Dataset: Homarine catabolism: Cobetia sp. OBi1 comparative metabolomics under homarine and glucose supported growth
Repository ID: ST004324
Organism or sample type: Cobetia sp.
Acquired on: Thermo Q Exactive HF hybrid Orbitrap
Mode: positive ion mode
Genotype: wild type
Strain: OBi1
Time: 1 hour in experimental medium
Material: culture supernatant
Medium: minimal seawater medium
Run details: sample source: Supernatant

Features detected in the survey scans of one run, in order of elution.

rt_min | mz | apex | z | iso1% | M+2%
6.29 | 97.051 | 2.4e4 | - | - | -
6.29 | 536.166 | 1.9e4 | - | - | -
6.29 | 146.072 | 1.8e4 | - | - | -
6.31 | 199.085 | 1.9e4 | - | - | -
6.32 | 217.108 | 3.1e4 | - | - | -
6.32 | 400.036 | 2.4e4 | - | - | -
6.32 | 243.207 | 1.8e4 | - | - | -
6.34 | 134.118 | 4.9e4 | - | - | -
6.34 | 286.160 | 3.1e4 | - | - | -
6.35 | 191.045 | 1.1e5 | - | - | -
6.35 | 126.055 | 8.7e4 | - | - | -
6.35 | 60.058 | 7.5e4 | - | - | -
6.35 | 100.088 | 2.3e4 | - | - | -
6.37 | 187.127 | 2.7e4 | - | - | -
6.39 | 75.056 | 9.8e4 | - | - | -
6.39 | 140.144 | 6.5e4 | - | - | -
6.39 | 139.087 | 3.3e4 | - | - | -
6.39 | 166.087 | 2.1e4 | - | - | -
6.40 | 142.123 | 3.8e4 | - | - | -
6.40 | 129.077 | 2.2e4 | - | - | -
6.40 | 168.113 | 1.9e4 | - | - | -
6.42 | 158.097 | 3.7e4 | - | - | -
6.42 | 178.123 | 2.8e4 | - | - | -
6.42 | 228.124 | 2.0e4 | - | - | -
6.42 | 179.064 | 1.9e4 | - | - | -
6.42 | 159.077 | 1.8e4 | - | - | -
6.43 | 140.082 | 4.1e4 | - | - | -
6.43 | 148.112 | 3.9e4 | - | - | -
6.43 | 207.124 | 3.1e4 | - | - | -
6.43 | 257.153 | 3.1e4 | - | - | -
6.43 | 137.071 | 3.0e4 | - | - | -
6.43 | 203.101 | 2.8e4 | - | - | -
6.43 | 229.073 | 2.3e4 | - | - | -
6.43 | 256.166 | 2.1e4 | - | - | -
6.45 | 215.045 | 2.5e4 | - | - | -
6.45 | 179.118 | 2.3e4 | - | - | -
6.45 | 663.455 | 2.3e4 | - | - | -
6.45 | 126.092 | 2.2e4 | - | - | -
6.45 | 217.118 | 2.1e4 | - | - | -
6.45 | 384.403 | 2.0e4 | - | - | -
6.45 | 68.050 | 2.0e4 | - | - | -
6.45 | 317.008 | 1.9e4 | - | - | -
6.45 | 188.966 | 1.9e4 | - | - | -
6.45 | 300.202 | 1.7e4 | - | - | -
6.46 | 105.045 | 7.5e4 | - | - | -
6.46 | 126.077 | 3.3e4 | - | - | -
6.46 | 138.092 | 2.8e4 | - | - | -
6.46 | 344.299 | 2.6e4 | - | - | -
6.46 | 136.076 | 2.5e4 | - | - | -
6.46 | 213.124 | 2.4e4 | - | - | -
6.46 | 371.093 | 2.4e4 | - | - | -
6.46 | 198.149 | 2.3e4 | - | - | -
6.46 | 297.022 | 2.2e4 | - | - | -
6.46 | 431.385 | 2.1e4 | - | - | -
6.46 | 150.113 | 1.9e4 | - | - | -
6.46 | 180.102 | 1.8e4 | - | - | -
6.48 | 213.160 | 2.6e4 | - | - | -
6.48 | 208.170 | 2.5e4 | - | - | -
6.48 | 202.062 | 2.0e4 | - | - | -
6.49 | 129.066 | 4.8e4 | - | - | -
6.49 | 247.167 | 3.7e4 | - | - | -
6.49 | 200.134 | 2.6e4 | - | - | -
6.49 | 134.097 | 1.9e4 | - | - | -
6.49 | 123.085 | 1.8e4 | - | - | -
6.51 | 151.050 | 3.9e4 | - | - | -
6.51 | 210.017 | 2.5e4 | - | - | -
6.51 | 318.301 | 2.2e4 | - | - | -
6.51 | 199.085 | 2.1e4 | - | - | -
6.54 | 140.107 | 2.9e4 | - | - | -
6.54 | 316.285 | 2.7e4 | - | - | -
6.54 | 511.069 | 1.8e4 | - | - | -
6.55 | 146.081 | 1.3e5 | - | - | -
6.55 | 111.045 | 7.0e4 | - | - | -
6.55 | 191.139 | 5.6e4 | - | - | -
6.55 | 186.186 | 3.2e4 | - | - | -
6.55 | 126.077 | 2.8e4 | - | - | -
6.55 | 188.129 | 2.6e4 | - | - | -
6.55 | 159.031 | 2.4e4 | - | - | -
6.55 | 90.056 | 2.2e4 | - | - | -
6.55 | 288.253 | 1.8e4 | - | - | -
6.57 | 135.077 | 2.4e4 | - | - | -
6.57 | 170.027 | 2.2e4 | - | - | -
6.58 | 141.038 | 7.3e4 | - | - | -
6.58 | 240.104 | 6.3e4 | - | - | -
6.58 | 109.040 | 2.5e4 | - | - | -
6.58 | 226.108 | 2.4e4 | - | - | -
6.58 | 352.260 | 1.7e4 | - | - | -
6.60 | 323.057 | 2.6e4 | - | - | -
6.60 | 199.049 | 2.6e4 | - | - | -
6.60 | 77.039 | 2.3e4 | - | - | -
6.62 | 112.040 | 1.3e5 | - | - | -
6.62 | 94.029 | 2.3e4 | - | - | -
6.62 | 114.055 | 1.9e4 | - | - | -
6.63 | 198.149 | 2.6e4 | - | - | -
6.63 | 143.040 | 2.1e4 | - | - | -
6.65 | 257.153 | 2.3e4 | - | - | -
6.65 | 128.107 | 2.3e4 | - | - | -
6.65 | 198.056 | 2.3e4 | - | - | -
6.65 | 282.031 | 2.0e4 | - | - | -
6.65 | 158.093 | 1.9e4 | - | - | -
6.66 | 117.049 | 1.3e5 | - | - | -
6.66 | 60.058 | 7.1e4 | - | - | -
6.66 | 144.102 | 5.9e4 | - | - | -
6.66 | 136.062 | 2.5e4 | - | - | -
6.66 | 196.028 | 2.3e4 | - | - | -
6.68 | 181.015 | 1.3e5 | - | - | -
6.68 | 279.060 | 2.2e4 | - | - | -
6.68 | 536.166 | 2.2e4 | - | - | -
6.68 | 428.276 | 1.7e4 | - | - | -
6.69 | 141.066 | 3.9e4 | - | - | -
6.69 | 176.092 | 2.4e4 | - | - | -
6.69 | 213.124 | 2.3e4 | - | - | -
6.69 | 709.516 | 2.1e4 | - | - | -
6.69 | 226.211 | 1.9e4 | - | - | -
6.69 | 297.192 | 1.9e4 | - | - | -
6.69 | 155.118 | 1.9e4 | - | - | -
6.69 | 354.337 | 1.7e4 | - | - | -
6.71 | 231.251 | 2.3e4 | - | - | -
6.71 | 97.065 | 2.2e4 | - | - | -
6.71 | 89.035 | 2.2e4 | - | - | -
6.72 | 327.207 | 3.4e4 | - | - | -
6.72 | 344.299 | 1.9e4 | - | - | -
6.75 | 227.212 | 2.6e4 | - | - | -
6.75 | 210.017 | 2.2e4 | - | - | -
6.75 | 60.068 | 1.8e4 | - | - | -
6.77 | 85.077 | 1.4e5 | - | - | -
6.77 | 103.087 | 7.7e4 | - | - | -
6.77 | 105.045 | 6.7e4 | - | - | -
6.77 | 407.051 | 2.5e4 | - | - | -
6.78 | 115.051 | 3.2e4 | - | - | -
6.78 | 179.990 | 2.6e4 | - | - | -
6.78 | 270.148 | 2.2e4 | - | - | -
6.78 | 203.101 | 1.8e4 | - | - | -
6.80 | 133.064 | 3.3e4 | - | - | -
6.80 | 210.197 | 2.6e4 | - | - | -
6.80 | 413.988 | 2.3e4 | - | - | -
6.80 | 316.285 | 2.2e4 | - | - | -
6.82 | 384.403 | 2.5e4 | - | - | -
6.82 | 208.170 | 2.2e4 | - | - | -
6.83 | 233.056 | 3.8e4 | - | - | -
6.83 | 115.965 | 3.5e4 | - | - | -
6.83 | 175.098 | 2.2e4 | - | - | -
6.85 | 202.217 | 2.9e4 | - | - | -
6.85 | 180.066 | 2.2e4 | - | - | -
6.86 | 85.040 | 2.6e4 | - | - | -
6.86 | 199.038 | 2.5e4 | - | - | -
6.86 | 116.127 | 2.2e4 | - | - | -
6.86 | 220.170 | 2.1e4 | - | - | -
6.88 | 185.067 | 6.8e4 | - | - | -
6.88 | 105.045 | 6.0e4 | - | - | -
6.88 | 172.097 | 2.9e4 | - | - | -
6.88 | 153.066 | 2.5e4 | - | - | -
6.88 | 143.040 | 2.0e4 | - | - | -
6.88 | 157.098 | 2.0e4 | - | - | -
6.89 | 216.066 | 1.1e5 | - | - | -
6.89 | 140.127 | 3.0e4 | - | - | -
6.89 | 227.398 | 2.8e4 | - | - | -
6.89 | 384.359 | 2.2e4 | - | - | -
6.89 | 117.103 | 2.1e4 | - | - | -
6.89 | 226.108 | 2.0e4 | - | - | -
6.89 | 356.151 | 2.0e4 | - | - | -
6.89 | 180.102 | 1.7e4 | - | - | -
6.91 | 200.134 | 2.4e4 | - | - | -
6.92 | 118.052 | 1.1e5 | - | - | -
6.92 | 244.119 | 2.5e4 | - | - | -
6.92 | 282.031 | 2.2e4 | - | - | -
6.92 | 202.108 | 2.1e4 | - | - | -
6.92 | 101.080 | 2.0e4 | - | - | -
6.92 | 179.118 | 1.8e4 | - | - | -
6.94 | 153.077 | 3.3e4 | - | - | -
6.94 | 167.093 | 3.1e4 | - | - | -
6.94 | 278.066 | 2.3e4 | - | - | -
6.94 | 145.080 | 2.2e4 | - | - | -
6.95 | 147.081 | 3.2e4 | - | - | -
6.95 | 229.200 | 2.9e4 | - | - | -
6.95 | 129.103 | 2.7e4 | - | - | -
6.95 | 185.013 | 2.1e4 | - | - | -
6.95 | 212.024 | 2.0e4 | - | - | -
6.95 | 125.973 | 2.0e4 | - | - | -
6.95 | 136.076 | 1.9e4 | - | - | -
6.97 | 286.160 | 2.5e4 | - | - | -
6.97 | 182.980 | 2.4e4 | - | - | -
6.98 | 86.097 | 4.6e4 | - | - | -
6.98 | 241.004 | 2.5e4 | - | - | -
7.00 | 126.078 | 4.6e4 | - | - | -
7.01 | 156.102 | 2.1e4 | - | - | -
7.01 | 187.127 | 2.0e4 | - | - | -
7.03 | 60.058 | 9.5e4 | - | - | -
7.03 | 371.198 | 6.4e4 | - | - | -
7.03 | 195.123 | 4.0e4 | - | - | -
7.03 | 234.186 | 3.5e4 | - | - | -
7.03 | 383.080 | 3.0e4 | - | - | -
7.03 | 99.025 | 2.9e4 | - | - | -
7.03 | 99.038 | 2.2e4 | - | - | -
7.03 | 140.107 | 2.2e4 | - | - | -
7.04 | 112.051 | 7.9e4 | - | - | -
7.04 | 152.082 | 4.3e4 | - | - | -
7.04 | 228.124 | 1.8e4 | - | - | -
7.06 | 225.208 | 1.3e5 | - | - | -
7.06 | 89.108 | 1.1e5 | - | - | -
7.06 | 168.066 | 7.4e4 | - | - | -
7.06 | 227.399 | 3.6e4 | - | - | -
7.06 | 172.153 | 3.4e4 | - | - | -
7.06 | 230.140 | 3.3e4 | - | - | -
7.06 | 472.177 | 2.5e4 | - | - | -
7.06 | 236.074 | 2.4e4 | - | - | -
7.06 | 212.024 | 2.3e4 | - | - | -
7.06 | 210.017 | 2.3e4 | - | - | -
7.06 | 323.057 | 2.0e4 | - | - | -
7.07 | 210.029 | 5.7e4 | - | - | -
7.07 | 175.102 | 4.5e4 | - | - | -
7.07 | 231.077 | 3.8e4 | - | - | -
7.07 | 89.035 | 3.6e4 | - | - | -
7.07 | 100.087 | 2.9e4 | - | - | -
7.07 | 286.213 | 2.8e4 | - | - | -
7.07 | 84.082 | 2.7e4 | - | - | -
7.07 | 139.031 | 2.7e4 | - | - | -
7.09 | 208.935 | 3.1e4 | - | - | -
7.09 | 243.207 | 2.7e4 | - | - | -
7.09 | 121.029 | 2.6e4 | - | - | -
7.10 | 191.054 | 1.5e5 | - | - | -
7.10 | 143.155 | 6.3e4 | - | - | -
7.10 | 216.980 | 5.0e4 | - | - | -
7.10 | 250.052 | 3.5e4 | - | - | -
7.10 | 708.511 | 3.4e4 | - | - | -
7.10 | 100.040 | 3.0e4 | - | - | -
7.10 | 261.121 | 2.9e4 | - | - | -
7.10 | 117.066 | 2.9e4 | - | - | -
7.10 | 213.094 | 2.8e4 | - | - | -
7.10 | 330.264 | 2.7e4 | - | - | -
7.10 | 226.211 | 2.6e4 | - | - | -
7.10 | 395.081 | 2.6e4 | - | - | -
7.12 | 169.002 | 1.2e5 | - | - | -
7.12 | 161.096 | 5.6e4 | - | - | -
7.12 | 142.087 | 5.3e4 | - | - | -
7.12 | 164.054 | 4.9e4 | - | - | -
7.12 | 196.013 | 4.7e4 | - | - | -
7.12 | 162.076 | 4.6e4 | - | - | -
7.12 | 231.052 | 4.5e4 | - | - | -
7.12 | 233.112 | 3.7e4 | - | - | -
7.12 | 191.046 | 3.6e4 | - | - | -
7.12 | 156.102 | 2.6e4 | - | - | -
7.12 | 116.045 | 2.6e4 | - | - | -
7.13 | 224.100 | 5.3e4 | - | - | -
7.13 | 123.085 | 3.1e4 | - | - | -
7.13 | 158.081 | 2.5e4 | - | - | -
7.15 | 186.953 | 7.0e4 | - | - | -
7.15 | 181.997 | 5.0e4 | - | - | -
7.15 | 174.113 | 3.7e4 | - | - | -
7.15 | 202.964 | 3.6e4 | - | - | -
7.15 | 143.040 | 3.2e4 | - | - | -
7.15 | 279.060 | 3.1e4 | - | - | -
7.15 | 133.063 | 2.4e4 | - | - | -
7.16 | 214.984 | 9.7e4 | - | - | -
7.16 | 208.021 | 7.1e4 | - | - | -
7.16 | 207.040 | 5.3e4 | - | - | -
7.16 | 144.066 | 5.1e4 | - | - | -
7.16 | 126.078 | 4.6e4 | - | - | -
7.16 | 90.917 | 3.6e4 | - | - | -
7.16 | 437.044 | 3.6e4 | - | - | -
7.18 | 123.097 | 1.4e5 | - | - | -
7.18 | 136.051 | 7.8e4 | - | - | -
7.18 | 200.969 | 7.0e4 | - | - | -
7.18 | 295.026 | 6.3e4 | - | - | -
7.18 | 226.054 | 4.1e4 | - | - | -
7.18 | 472.176 | 3.7e4 | - | - | -
7.18 | 142.123 | 3.7e4 | - | - | -
7.18 | 128.082 | 3.6e4 | - | - | -
7.20 | 398.041 | 7.8e4 | - | - | -
7.20 | 104.969 | 5.1e4 | - | - | -
7.20 | 244.191 | 4.3e4 | - | - | -
7.20 | 143.082 | 4.2e4 | - | - | -
7.20 | 111.064 | 3.7e4 | - | - | -
7.20 | 89.072 | 3.6e4 | - | - | -
7.20 | 357.099 | 3.1e4 | - | - | -
7.21 | 181.646 | 7.7e4 | - | - | -
7.21 | 180.381 | 7.7e4 | - | - | -
7.21 | 336.053 | 5.9e4 | - | - | -
7.21 | 152.071 | 5.0e4 | - | - | -
7.21 | 340.349 | 2.4e4 | - | - | -
7.23 | 157.061 | 1.6e5 | - | - | -
7.23 | 111.067 | 1.6e5 | - | - | -
7.23 | 141.984 | 1.4e5 | - | - | -
7.23 | 268.155 | 6.7e4 | - | - | -
7.23 | 135.077 | 3.0e4 | - | - | -
7.24 | 164.971 | 1.1e5 | - | - | -
7.24 | 158.986 | 8.1e4 | - | - | -
7.24 | 227.395 | 5.3e4 | - | - | -
7.24 | 393.085 | 4.3e4 | - | - | -
7.24 | 153.066 | 4.1e4 | - | - | -
7.24 | 167.987 | 4.1e4 | - | - | -
7.24 | 173.092 | 3.8e4 | - | - | -
7.25 | 60.058 | 1.3e5 | - | - | -
7.25 | 115.087 | 4.6e4 | - | - | -
7.25 | 147.056 | 3.9e4 | - | - | -
7.25 | 133.064 | 3.6e4 | - | - | -
7.25 | 181.191 | 3.4e4 | - | - | -
7.25 | 135.011 | 3.4e4 | - | - | -
7.27 | 115.948 | 7.4e4 | - | - | -
7.27 | 93.045 | 5.3e4 | - | - | -
7.27 | 400.036 | 4.1e4 | - | - | -
7.27 | 148.112 | 3.5e4 | - | - | -
7.27 | 124.076 | 3.1e4 | - | - | -
7.29 | 136.994 | 5.0e4 | - | - | -
7.29 | 170.998 | 4.7e4 | - | - | -
7.29 | 121.040 | 3.4e4 | - | - | -
7.29 | 131.082 | 2.9e4 | - | - | -
7.30 | 165.988 | 1.2e5 | - | - | -
7.30 | 100.937 | 7.8e4 | - | - | -
7.30 | 166.966 | 5.7e4 | - | - | -
7.30 | 105.045 | 5.6e4 | - | - | -
7.30 | 107.071 | 4.4e4 | - | - | -
7.30 | 114.055 | 3.4e4 | - | - | -
7.30 | 216.095 | 3.1e4 | - | - | -
7.30 | 140.107 | 2.6e4 | - | - | -
7.32 | 329.280 | 6.1e4 | - | - | -
7.32 | 150.965 | 5.8e4 | - | - | -
7.32 | 226.181 | 5.3e4 | - | - | -
7.32 | 194.006 | 5.1e4 | - | - | -
7.32 | 163.001 | 4.6e4 | - | - | -
7.32 | 123.081 | 3.9e4 | - | - | -
7.32 | 285.201 | 3.6e4 | - | - | -
7.32 | 106.948 | 3.2e4 | - | - | -
7.32 | 199.049 | 3.0e4 | - | - | -
7.33 | 139.143 | 7.4e4 | - | - | -
7.33 | 125.091 | 5.1e4 | - | - | -
7.33 | 383.114 | 2.9e4 | - | - | -
7.35 | 156.991 | 1.6e5 | - | - | -
7.35 | 126.105 | 8.0e4 | - | - | -
7.35 | 136.022 | 5.4e4 | - | - | -
7.35 | 211.011 | 4.9e4 | - | - | -
7.35 | 228.233 | 4.5e4 | - | - | -
7.35 | 196.995 | 4.3e4 | - | - | -
7.35 | 217.108 | 4.1e4 | - | - | -
7.35 | 310.045 | 3.0e4 | - | - | -
7.35 | 120.056 | 2.8e4 | - | - | -
7.36 | 211.108 | 4.4e4 | - | - | -
7.36 | 98.985 | 4.3e4 | - | - | -
7.36 | 273.254 | 3.5e4 | - | - | -
7.36 | 246.243 | 2.8e4 | - | - | -
7.36 | 148.040 | 2.8e4 | - | - | -
7.36 | 128.107 | 2.1e4 | - | - | -
7.38 | 169.061 | 3.4e4 | - | - | -
7.39 | 93.041 | 9.9e4 | - | - | -
7.39 | 141.034 | 6.9e4 | - | - | -
7.39 | 106.053 | 5.7e4 | - | - | -
7.41 | 191.111 | 6.8e4 | - | - | -
7.41 | 446.215 | 5.5e4 | - | - | -
7.41 | 162.111 | 4.3e4 | - | - | -
7.41 | 436.343 | 4.1e4 | - | - | -
7.41 | 62.073 | 3.7e4 | - | - | -
7.41 | 147.056 | 3.5e4 | - | - | -
7.41 | 163.098 | 3.4e4 | - | - | -
7.41 | 151.098 | 3.1e4 | - | - | -
7.41 | 475.298 | 3.0e4 | - | - | -
7.41 | 251.985 | 2.7e4 | - | - | -
7.41 | 371.093 | 2.7e4 | - | - | -
7.41 | 125.973 | 2.6e4 | - | - | -
7.41 | 77.039 | 2.5e4 | - | - | -
7.41 | 68.050 | 1.8e4 | - | - | -
7.42 | 241.111 | 1.2e5 | - | - | -
7.42 | 212.074 | 6.5e4 | - | - | -
7.42 | 138.066 | 4.5e4 | - | - | -
7.42 | 140.127 | 4.2e4 | - | - | -
7.42 | 181.061 | 4.2e4 | - | - | -
7.42 | 317.008 | 3.2e4 | - | - | -
7.42 | 192.093 | 2.9e4 | - | - | -
7.42 | 119.061 | 2.8e4 | - | - | -
7.42 | 220.170 | 2.8e4 | - | - | -
7.44 | 180.982 | 1.2e5 | - | - | -
7.44 | 126.078 | 4.0e4 | - | - | -
7.44 | 286.160 | 3.2e4 | - | - | -
7.44 | 297.022 | 3.2e4 | - | - | -
7.44 | 150.113 | 2.7e4 | - | - | -
7.44 | 139.087 | 2.6e4 | - | - | -
7.44 | 378.134 | 2.4e4 | - | - | -
7.44 | 157.074 | 2.3e4 | - | - | -
7.46 | 172.116 | 1.0e5 | - | - | -
7.46 | 326.175 | 5.7e4 | - | - | -
7.46 | 340.268 | 3.4e4 | - | - | -
7.46 | 150.103 | 3.0e4 | - | - | -
7.46 | 343.155 | 3.0e4 | - | - | -
7.46 | 140.071 | 2.6e4 | - | - | -
7.46 | 205.061 | 2.5e4 | - | - | -
7.46 | 230.093 | 2.4e4 | - | - | -
7.46 | 708.511 | 2.4e4 | - | - | -
7.46 | 314.147 | 2.1e4 | - | - | -
7.47 | 148.097 | 1.1e5 | - | - | -
7.47 | 125.108 | 7.1e4 | - | - | -
7.47 | 105.045 | 6.3e4 | - | - | -
7.47 | 449.338 | 3.9e4 | - | - | -
7.47 | 244.264 | 3.1e4 | - | - | -
7.47 | 273.127 | 2.8e4 | - | - | -
7.47 | 217.061 | 2.6e4 | - | - | -
7.47 | 275.278 | 2.2e4 | - | - | -
7.47 | 166.087 | 1.9e4 | - | - | -
7.49 | 115.965 | 4.1e4 | - | - | -
7.49 | 357.099 | 2.8e4 | - | - | -
7.49 | 273.077 | 2.7e4 | - | - | -
7.49 | 229.073 | 2.6e4 | - | - | -
